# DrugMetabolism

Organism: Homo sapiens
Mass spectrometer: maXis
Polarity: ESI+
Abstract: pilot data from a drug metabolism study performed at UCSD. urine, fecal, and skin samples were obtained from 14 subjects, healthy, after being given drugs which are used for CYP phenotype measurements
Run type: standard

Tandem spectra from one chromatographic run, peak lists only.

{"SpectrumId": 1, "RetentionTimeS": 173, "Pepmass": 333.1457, "moz": [120.0772, 137.0748, 149.0569, 150.0632, 150.0869, 151.0972, 152.0874, 153.0883, 168.0986, 182.0612, 183.0651, 184.0589, 299.1577, 300.1655, 301.1692, 331.1306, 331.2041, 333.1463], "intensity": [3, 1, 7, 1, 6, 4, 9, 1, 2, 27, 2, 1, 1, 5, 1, 4, 1, 100]}

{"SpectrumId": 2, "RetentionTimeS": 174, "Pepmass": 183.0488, "moz": [85.0233, 99.9441, 108.9505, 112.9508, 121.0652, 123.0767, 125.0438, 131.9694, 140.0219, 141.9532, 148.9748, 151.0718, 153.9574, 159.9671, 167.9883, 168.0304, 169.0396, 183.0498], "intensity": [10, 10, 10, 8, 7, 7, 9, 9, 7, 36, 15, 8, 7, 46, 8, 16, 8, 100]}

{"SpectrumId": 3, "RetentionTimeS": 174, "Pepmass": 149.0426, "moz": [87.9582, 96.9940, 105.0296, 106.0336, 129.9551, 130.0031, 131.9365], "intensity": [20, 16, 100, 19, 17, 21, 16]}

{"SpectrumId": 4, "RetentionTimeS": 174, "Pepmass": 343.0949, "moz": [103.0367, 105.0273, 137.1340, 143.0306, 155.0910, 157.0130, 163.0723, 165.0946, 166.0769, 247.0914, 254.9995, 255.0585, 288.9928, 293.9601, 296.1212, 326.1106, 327.0690, 343.0981], "intensity": [7, 13, 10, 6, 6, 6, 100, 6, 6, 6, 6, 6, 7, 5, 6, 6, 15, 21]}

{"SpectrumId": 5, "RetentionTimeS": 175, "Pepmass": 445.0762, "moz": [136.0704, 151.0970, 182.0623, 183.0688, 209.0667, 233.0710, 300.1623, 301.1732, 322.1104, 325.1004, 348.9557, 353.9112, 365.1152, 366.0861, 366.1152, 367.0925, 373.6580, 411.0345], "intensity": [10, 15, 100, 9, 8, 13, 18, 10, 9, 9, 7, 7, 49, 7, 12, 9, 8, 8]}

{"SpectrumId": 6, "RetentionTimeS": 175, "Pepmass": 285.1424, "moz": [95.0822, 105.0280, 111.0691, 125.0545, 207.0678, 211.9243, 242.9355, 242.9594, 245.0127, 247.0854, 262.9481, 263.9120, 269.1615, 270.1154, 272.1227, 280.9044, 283.1416, 285.1412], "intensity": [8, 10, 8, 8, 10, 15, 6, 6, 8, 10, 9, 6, 6, 11, 8, 7, 6, 100]}

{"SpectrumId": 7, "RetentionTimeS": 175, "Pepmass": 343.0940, "moz": [105.0270, 146.9946, 162.9623, 163.0741, 164.0763, 182.0351, 182.9239, 233.0801, 241.0881, 260.9529, 302.9380, 311.0402, 312.1255, 324.0593, 326.0607, 329.1885, 340.9688, 343.0905], "intensity": [22, 7, 6, 100, 13, 4, 6, 4, 5, 5, 4, 7, 6, 6, 10, 4, 4, 25]}

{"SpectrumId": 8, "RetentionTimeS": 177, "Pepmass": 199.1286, "moz": [125.0014, 126.0292, 128.9505, 138.0519, 141.9325, 155.0692, 156.0326, 156.9641, 158.9533, 159.9536, 162.9663, 176.0084, 180.0437, 193.0420, 199.1301], "intensity": [7, 4, 15, 4, 3, 4, 5, 3, 10, 4, 4, 5, 4, 8, 100]}

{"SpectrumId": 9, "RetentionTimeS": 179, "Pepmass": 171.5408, "moz": [111.0325, 116.9991, 144.0007, 144.9634, 145.0535, 148.0167, 148.9569, 149.0345, 149.9399, 154.1332, 163.0445, 166.0509, 167.0583], "intensity": [51, 56, 29, 29, 51, 62, 56, 47, 64, 53, 100, 31, 45]}

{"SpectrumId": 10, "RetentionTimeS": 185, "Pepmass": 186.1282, "moz": [84.9571, 94.0248, 111.0329, 126.0236, 127.0887, 128.0251, 140.9103, 145.1027, 162.0109, 163.1139, 164.1074, 169.1255, 173.9708, 177.9867, 181.1224, 181.9641, 183.1210, 186.1300], "intensity": [8, 9, 7, 9, 13, 9, 7, 11, 7, 100, 7, 10, 7, 9, 38, 8, 8, 8]}

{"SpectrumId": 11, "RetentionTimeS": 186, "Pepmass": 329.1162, "moz": [133.0798, 149.0573, 215.0256, 252.1136, 256.0544, 261.1298, 264.9155, 266.8669, 291.8946, 298.1180, 299.0682, 299.1758, 300.0301, 303.9563, 313.0865, 313.1416, 314.0879, 329.1146], "intensity": [8, 37, 9, 7, 9, 7, 8, 6, 8, 31, 26, 7, 8, 7, 11, 12, 27, 100]}

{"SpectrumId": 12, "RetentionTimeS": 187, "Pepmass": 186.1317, "moz": [75.0205, 77.0000, 79.0149, 84.9550, 93.0312, 107.0469, 127.0907, 132.9633, 145.0999, 145.9258, 146.9519, 163.1124, 163.9439, 164.1129, 164.9761, 181.1240, 181.9510, 186.1303], "intensity": [5, 5, 12, 6, 7, 5, 15, 6, 23, 5, 4, 100, 5, 6, 4, 54, 7, 12]}

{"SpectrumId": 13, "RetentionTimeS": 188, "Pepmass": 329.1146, "moz": [149.0583, 163.0759, 189.9695, 190.0012, 226.0180, 247.0736, 256.9556, 272.9124, 298.1216, 299.0668, 299.7014, 307.0774, 310.1799, 313.1457, 314.0200, 314.0912, 327.1700, 329.1150], "intensity": [26, 6, 9, 8, 6, 6, 11, 6, 11, 11, 6, 7, 7, 6, 7, 15, 6, 100]}

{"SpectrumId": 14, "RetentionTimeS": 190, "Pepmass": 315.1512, "moz": [105.0288, 142.1195, 149.0571, 150.0604, 252.1768, 271.1227, 286.1454, 315.1525], "intensity": [6, 2, 100, 12, 2, 3, 4, 16]}

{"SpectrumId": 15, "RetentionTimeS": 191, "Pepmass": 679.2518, "moz": [115.0379, 327.9672, 337.1038, 338.1087, 365.1369, 366.1382, 367.1428, 371.0794, 432.9833, 434.9417, 449.0766, 454.9110, 461.9807, 514.0209, 515.5327, 520.7835, 552.3419, 639.0238], "intensity": [5, 4, 50, 8, 100, 28, 11, 5, 4, 6, 4, 5, 5, 5, 6, 4, 4, 4]}

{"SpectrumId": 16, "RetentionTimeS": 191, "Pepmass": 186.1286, "moz": [80.0187, 105.9317, 113.9585, 116.9564, 121.0639, 128.9485, 133.9653, 145.1017, 149.0083, 161.9621, 162.9980, 163.1129, 164.1118, 177.0740, 181.1252, 181.9516, 182.1275, 186.1292], "intensity": [5, 14, 5, 7, 6, 4, 6, 17, 5, 7, 8, 100, 12, 8, 22, 5, 15, 17]}

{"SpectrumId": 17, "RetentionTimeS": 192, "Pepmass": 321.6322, "moz": [149.0850, 150.0865, 152.0854, 161.0026, 164.0768, 166.0845, 180.9787, 235.9606, 242.1175, 250.1061, 251.0758, 274.8468, 285.1415, 295.0365, 300.1634, 301.1720, 303.0664, 310.0507], "intensity": [18, 14, 48, 13, 16, 18, 14, 14, 16, 14, 15, 20, 100, 17, 70, 22, 15, 15]}

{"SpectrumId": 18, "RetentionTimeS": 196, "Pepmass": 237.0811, "moz": [120.0557, 152.0498, 155.9584, 163.0760, 164.0827, 167.0736, 180.0056, 185.0572, 205.0575, 207.0281, 207.0692, 209.1820, 214.0736, 219.2119, 224.0263, 228.0763, 231.9241, 237.0814], "intensity": [11, 5, 7, 11, 5, 8, 8, 6, 7, 7, 97, 6, 22, 5, 9, 48, 6, 100]}

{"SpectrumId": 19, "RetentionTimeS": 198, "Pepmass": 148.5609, "moz": [105.0297, 130.0041, 144.0031], "intensity": [100, 20, 42]}

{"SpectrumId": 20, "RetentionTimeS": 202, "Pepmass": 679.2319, "moz": [279.0817, 283.9260, 298.9587, 334.9521, 337.1074, 338.1028, 340.2285, 365.1362, 366.1434, 367.1385, 412.0373, 451.0201, 483.4159, 520.1125, 531.6205, 554.3835, 606.9472, 622.0292], "intensity": [6, 5, 5, 5, 38, 16, 9, 100, 37, 8, 5, 5, 7, 7, 5, 6, 5, 6]}

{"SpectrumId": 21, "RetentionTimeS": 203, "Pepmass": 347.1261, "moz": [123.1148, 136.0760, 154.0831, 155.0864, 164.0752, 182.0760, 183.0775, 195.0107, 209.9638, 233.0728, 281.0335, 287.0846, 300.9163, 309.1298, 325.0508, 329.0934, 345.1021, 347.1235], "intensity": [6, 20, 66, 7, 6, 100, 11, 7, 6, 7, 7, 8, 11, 6, 9, 7, 12, 28]}

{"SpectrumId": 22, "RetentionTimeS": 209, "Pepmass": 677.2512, "moz": [285.1391, 300.1599, 331.1298, 334.1006, 337.1046, 338.1124, 364.9020, 365.1372, 366.1400, 368.1878, 385.8502, 389.0397, 445.0207, 511.4879, 552.0518, 560.5013, 578.8676, 585.9572], "intensity": [6, 5, 13, 6, 41, 7, 5, 100, 20, 6, 5, 4, 5, 4, 4, 5, 4, 4]}

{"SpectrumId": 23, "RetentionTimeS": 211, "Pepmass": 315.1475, "moz": [136.0710, 137.0605, 149.0564, 150.0405, 150.0622, 152.0860, 283.1598, 285.1418, 288.0113, 295.0528, 297.2665, 300.1674, 302.1446, 313.1732], "intensity": [4, 2, 100, 4, 13, 3, 2, 4, 2, 2, 2, 5, 3, 2]}

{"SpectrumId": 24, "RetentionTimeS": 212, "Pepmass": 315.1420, "moz": [80.9425, 105.0290, 125.0579, 149.0063, 149.0561, 150.0629, 151.0614, 154.9908, 169.0147, 250.0051, 250.9346, 267.0086, 269.1057, 282.1241, 285.1450, 300.1634, 301.1704, 302.1444], "intensity": [3, 10, 3, 3, 100, 10, 3, 4, 3, 3, 3, 3, 3, 3, 5, 5, 3, 3]}

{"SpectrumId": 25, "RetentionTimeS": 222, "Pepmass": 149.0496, "moz": [105.0291, 108.9844, 131.9207, 132.9229], "intensity": [100, 16, 27, 21]}

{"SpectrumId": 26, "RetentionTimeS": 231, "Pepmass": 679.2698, "moz": [267.0574, 273.0862, 314.9397, 321.9776, 337.1017, 338.1156, 359.1007, 365.0807, 365.1364, 366.0626, 366.1388, 408.0699, 464.9017, 532.0316, 557.0315, 557.1098, 611.0020, 622.0214], "intensity": [6, 6, 11, 7, 68, 15, 7, 6, 100, 9, 41, 8, 7, 6, 8, 7, 7, 7]}

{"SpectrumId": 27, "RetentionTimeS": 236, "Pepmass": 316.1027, "moz": [105.0292, 149.0569, 150.0590, 223.0503, 240.9639, 271.0684, 272.0788, 273.0817, 285.0374, 287.1114, 300.0781, 316.1037], "intensity": [4, 100, 11, 2, 3, 3, 6, 2, 3, 3, 9, 7]}

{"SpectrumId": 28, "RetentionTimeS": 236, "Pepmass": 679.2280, "moz": [337.1045, 338.0989, 365.1362, 366.1428, 367.1314, 372.3604, 384.9618, 416.0468, 425.0128, 508.3477, 546.4416, 552.5059, 583.0416, 585.4965, 604.9103, 618.0328, 650.1649, 654.0884], "intensity": [35, 6, 100, 20, 6, 10, 7, 4, 4, 4, 4, 5, 4, 5, 4, 7, 4, 4]}

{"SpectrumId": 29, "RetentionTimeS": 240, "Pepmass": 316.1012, "moz": [105.0275, 149.0566, 150.0596, 271.0741, 272.0798, 273.0818, 300.0728, 314.0898, 316.1020], "intensity": [3, 100, 12, 3, 4, 2, 5, 5, 25]}

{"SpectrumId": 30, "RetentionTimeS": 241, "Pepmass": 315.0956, "moz": [99.0414, 105.0312, 148.9711, 149.0205, 149.0571, 150.0632, 222.9505, 223.0617, 237.0811, 254.1158, 264.0782, 265.0278, 271.1259, 299.0635, 300.0761, 313.2000, 313.2441, 315.0992], "intensity": [2, 6, 3, 3, 100, 10, 3, 3, 3, 3, 4, 4, 3, 2, 17, 5, 3, 81]}
